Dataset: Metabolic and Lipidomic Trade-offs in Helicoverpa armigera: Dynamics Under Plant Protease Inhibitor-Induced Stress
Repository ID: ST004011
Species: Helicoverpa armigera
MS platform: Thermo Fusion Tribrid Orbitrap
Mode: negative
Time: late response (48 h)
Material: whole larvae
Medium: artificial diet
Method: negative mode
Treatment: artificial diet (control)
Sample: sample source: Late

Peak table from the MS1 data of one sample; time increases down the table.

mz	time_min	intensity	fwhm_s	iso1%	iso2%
550.7804	16.09	1.8e4	102	-	-
890.7185	16.09	1.3e4	97	-	-
480.7956	16.09	9.7e3	76	-	-
400.9284	16.09	9.5e3	47	-	-
401.9260	16.12	6.5e4	125	-	-
558.8121	16.12	5.2e4	107	-	-
618.7680	16.12	2.2e4	97	-	-
230.9001	16.12	1.9e4	112	-	-
1141.9794	16.12	1.7e4	16	93	-
504.8472	16.12	1.7e4	111	-	-
752.7462	16.12	1.4e4	100	-	-
482.7927	16.12	1.4e4	73	-	-
362.1669	16.12	1.1e4	60	-	-
655.8162	16.12	1.0e4	75	-	-
443.8980	16.15	3.4e4	128	31	-
966.7377	16.15	1.7e4	104	-	-
461.8818	16.15	1.4e4	105	-	-
820.7338	16.15	1.3e4	96	-	-
494.8184	16.15	1.3e4	101	-	-
958.7055	16.15	9.3e3	52	-	-
616.7708	16.18	1.8e4	84	-	-
562.8058	16.18	1.7e4	103	-	-
449.8558	16.18	1.4e4	104	-	-
342.9697	16.18	1.4e4	111	-	-
682.8506	16.18	9.7e3	21	-	-
626.7998	16.21	5.9e4	107	-	-
696.7844	16.21	5.3e4	104	-	-
377.2733	16.21	5.3e4	128	23	67
764.7720	16.21	4.2e4	102	-	-
832.7597	16.21	3.6e4	105	-	-
898.7504	16.21	2.6e4	102	-	-
311.1691	16.21	2.0e4	116	-	-
637.5904	16.21	2.0e4	104	-	-
754.7431	16.21	1.9e4	97	-	-
265.1483	16.21	1.9e4	108	-	-
571.8415	16.21	1.2e4	98	-	-
584.8152	16.21	1.0e4	93	-	-
298.8876	16.24	4.9e4	116	-	-
581.5274	16.24	3.9e4	103	-	-
311.2021	16.24	1.4e4	100	-	-
565.1265	16.24	1.4e4	107	-	-
420.2509	16.24	1.4e4	127	-	-
328.1688	16.24	1.3e4	81	-	-
857.7819	16.24	1.0e4	82	-	-
519.8405	16.24	1.0e4	84	-	-
756.7403	16.24	9.4e3	45	-	-
609.5587	16.27	5.2e4	105	43	-
377.0862	16.27	2.1e4	122	-	-
572.8343	16.27	2.0e4	107	-	-
686.7558	16.27	2.0e4	103	-	-
478.9454	16.27	1.6e4	118	-	-
840.7914	16.30	8.7e4	111	-	-
434.8628	16.30	8.1e4	112	-	-
628.7969	16.30	5.7e4	105	11	30
393.8942	16.30	1.3e4	104	-	-
333.9385	16.33	5.1e4	129	-	-
830.7628	16.33	3.7e4	102	-	-
1034.7249	16.33	1.2e4	91	-	-
292.9871	16.33	1.1e4	110	-	-
968.7346	16.36	1.8e4	106	-	-
684.7585	16.36	1.7e4	98	-	-
410.9575	16.36	1.7e4	119	-	-
721.8068	16.36	1.3e4	100	-	-
834.7567	16.36	1.1e4	79	-	-
774.8009	16.39	7.8e4	111	-	-
910.7762	16.39	4.0e4	111	-	-
491.3602	16.39	2.3e4	108	-	-
789.7946	16.39	1.1e4	90	-	-
1170.0109	16.42	2.0e4	14	83	-
653.8189	16.42	1.6e4	102	-	-
318.9476	16.42	1.6e4	88	-	-
822.7309	16.42	1.5e4	100	-	-
700.8004	16.42	1.2e4	73	-	-
841.7921	16.45	2.2e4	100	-	-
799.8240	16.45	1.8e4	95	-	-
517.8434	16.45	1.5e4	103	-	-
436.8597	16.45	1.4e4	110	-	-
711.8280	16.45	1.1e4	34	-	-
560.8091	16.48	4.8e4	107	-	-
731.8358	16.48	2.7e4	104	-	-
1151.7496	16.48	1.2e4	20	-	-
620.7651	16.48	1.1e4	70	-	-
804.5778	16.48	1.1e4	78	-	-
1102.7122	16.48	1.0e4	39	-	-
698.7811	16.51	1.9e4	102	-	-
497.1390	16.51	1.5e4	119	-	-
548.7834	16.51	1.4e4	89	-	-
1104.7100	16.51	1.1e4	41	-	-
733.8329	16.51	1.0e4	50	-	-
621.3589	16.51	9.9e3	13	-	-
308.9165	16.54	9.3e4	133	-	-
240.9290	16.54	5.1e4	131	-	-
325.1847	16.54	2.0e4	110	-	-
571.4985	16.54	1.3e4	90	-	-
802.5618	16.54	9.7e3	95	-	-
944.8108	16.54	9.6e3	11	-	-
582.5307	16.57	1.7e4	105	-	-
688.7528	16.57	1.2e4	75	-	-
898.3234	16.57	1.0e4	14	-	-
694.7876	16.60	5.5e4	105	-	-
